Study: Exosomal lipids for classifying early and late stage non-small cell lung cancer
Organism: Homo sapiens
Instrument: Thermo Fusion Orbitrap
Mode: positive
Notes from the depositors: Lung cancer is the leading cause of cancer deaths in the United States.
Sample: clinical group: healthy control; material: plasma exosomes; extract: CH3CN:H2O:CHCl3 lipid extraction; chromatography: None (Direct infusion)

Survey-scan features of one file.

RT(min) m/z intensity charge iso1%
1.05 270.978 6.9e4 - -
1.23 610.915 7.0e4 - -
1.23 542.927 5.9e4 - -
1.41 400.379 2.2e5 - -
1.41 851.731 5.9e4 - -
1.41 681.420 3.8e4 - -
1.50 195.123 8.1e5 1 6
1.50 300.202 6.9e5 1 11
1.50 239.149 4.8e5 - -
1.50 376.298 3.5e5 - -
1.50 256.175 2.9e5 - -
1.50 353.209 1.7e5 - -
1.50 372.347 1.3e5 1 24
1.50 343.296 5.7e4 - -
1.50 359.204 5.7e4 - -
1.50 212.149 5.6e4 - -
1.50 312.362 4.5e4 - -
1.50 919.715 4.4e4 - -
1.50 429.240 3.8e4 - -
1.50 742.575 3.5e4 - -
1.50 685.207 3.5e4 - -
1.50 242.284 3.3e4 - -
1.59 424.282 1.2e5 - -
1.59 663.548 4.6e4 - -
1.68 896.770 4.4e4 - -
1.68 257.247 3.8e4 - -
1.68 894.703 3.3e4 - -
1.77 687.548 6.1e5 1 50
1.77 876.801 1.1e5 - -
1.77 812.616 1.1e5 - -
1.77 1214.365 6.0e4 - -
1.77 594.601 3.8e4 - -
1.77 921.731 3.8e4 - -
1.77 731.606 3.3e4 - -
1.86 701.410 7.0e5 1 43
1.86 761.588 2.4e5 - -
1.86 283.175 2.2e5 - -
1.86 386.238 1.1e5 - -
1.86 268.263 9.8e4 - -
1.86 300.326 8.7e4 - -
1.86 300.290 6.9e4 - -
1.86 599.444 6.4e4 1 41
1.86 1215.747 6.1e4 1 75
1.86 896.718 4.5e4 - -
1.86 897.731 4.2e4 - -
1.86 358.332 4.0e4 - -
1.86 559.517 3.8e4 - -
1.86 167.070 3.4e4 - -
1.86 442.301 3.3e4 - -
1.94 540.535 4.4e4 - -
1.94 229.272 4.2e4 - -
1.94 1196.824 4.0e4 - -
1.94 585.428 3.8e4 - -
2.12 240.152 4.4e4 - -
2.12 284.258 4.1e4 - -
2.12 574.380 3.9e4 - -
2.12 584.357 3.4e4 - -
2.30 402.270 3.7e4 - -
2.39 558.312 4.5e4 - -
2.48 167.070 7.8e4 - -
2.48 540.889 7.0e4 - -
2.48 490.869 6.2e4 - -
2.48 399.246 5.5e4 - -
2.48 217.107 5.0e4 - -
2.48 437.186 4.3e4 - -
2.57 286.274 4.9e5 1 16
2.57 608.385 3.5e5 1 26
2.57 270.315 3.5e5 1 17
2.57 692.406 1.8e5 1 32
2.57 314.305 1.6e5 - -
2.57 332.316 1.1e5 - -
2.57 736.543 1.1e5 1 64
2.57 271.274 1.1e5 - -
2.57 474.291 1.1e5 - -
2.57 518.317 1.0e5 - -
2.57 330.300 9.2e4 - -
2.57 612.432 8.7e4 - -
2.57 736.433 7.8e4 - -
2.57 832.563 7.8e4 - -
2.57 411.222 7.5e4 - -
2.57 606.370 7.0e4 - -
2.57 297.170 6.6e4 - -
2.57 608.473 6.1e4 - -
2.57 696.438 6.1e4 - -
2.57 207.138 5.9e4 - -
2.57 504.301 5.9e4 - -
2.57 220.182 5.8e4 - -
2.57 355.220 5.7e4 - -
2.57 200.237 5.7e4 - -
2.57 460.275 5.6e4 - -
2.57 582.458 5.3e4 - -
2.57 455.249 5.2e4 - -
2.57 473.399 5.0e4 - -
2.57 666.391 5.0e4 - -
2.57 258.170 4.8e4 - -
2.57 299.306 4.7e4 - -
2.57 446.296 4.6e4 - -
2.57 551.381 4.5e4 - -
2.57 490.322 4.4e4 - -
2.57 558.349 4.4e4 - -
